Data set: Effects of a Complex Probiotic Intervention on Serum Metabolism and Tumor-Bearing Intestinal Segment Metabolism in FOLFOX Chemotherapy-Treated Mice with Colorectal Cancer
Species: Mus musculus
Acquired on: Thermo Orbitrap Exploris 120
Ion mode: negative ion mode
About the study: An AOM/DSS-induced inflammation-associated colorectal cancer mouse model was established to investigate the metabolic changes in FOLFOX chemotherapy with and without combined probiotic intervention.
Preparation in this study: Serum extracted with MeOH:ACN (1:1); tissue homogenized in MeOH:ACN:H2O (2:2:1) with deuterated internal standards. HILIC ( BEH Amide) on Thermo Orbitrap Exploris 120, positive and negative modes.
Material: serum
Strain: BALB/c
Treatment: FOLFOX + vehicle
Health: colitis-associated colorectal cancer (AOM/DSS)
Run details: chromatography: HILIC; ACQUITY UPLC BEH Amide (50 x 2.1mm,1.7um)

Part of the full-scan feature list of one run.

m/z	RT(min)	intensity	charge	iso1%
904.757	1.48	1.9e5	2	135
659.329	1.48	1.8e5	-	-
839.256	1.48	1.5e5	-	-
931.007	1.48	1.4e5	-	-
553.324	1.48	1.3e5	-	-
913.513	1.48	1.2e5	-	-
1053.343	1.49	4.7e5	-	-
865.596	1.49	4.2e5	1	82
873.338	1.49	3.8e5	-	-
930.260	1.49	3.5e5	1	88
948.003	1.49	3.2e5	-	-
840.664	1.49	2.7e5	-	-
791.610	1.49	2.2e5	-	-
1144.270	1.49	1.9e5	-	-
1091.267	1.49	1.8e5	-	-
301.042	1.49	1.6e5	-	-
697.993	1.49	1.6e5	-	-
920.004	1.49	1.6e5	-	-
517.322	1.49	1.5e5	-	-
976.682	1.49	1.4e5	-	-
1157.521	1.49	1.4e5	-	-
196.047	1.50	1.4e6	-	-
838.569	1.50	9.1e5	-	-
1015.345	1.50	4.9e5	-	-
1051.512	1.50	2.2e5	-	-
897.539	1.50	1.7e5	-	-
732.995	1.50	1.7e5	-	-
841.334	1.50	1.7e5	-	-
972.010	1.50	1.5e5	-	-
458.303	1.50	1.4e5	-	-
283.034	1.50	1.3e5	-	-
355.983	1.50	1.2e5	-	-
294.178	1.50	1.1e5	-	-
140.010	1.51	1.7e6	-	-
999.639	1.51	5.9e5	1	54
874.667	1.51	3.7e5	-	-
1033.678	1.51	3.6e5	-	-
997.623	1.51	2.9e5	1	56
1173.267	1.51	2.4e5	-	-
194.010	1.51	2.1e5	-	-
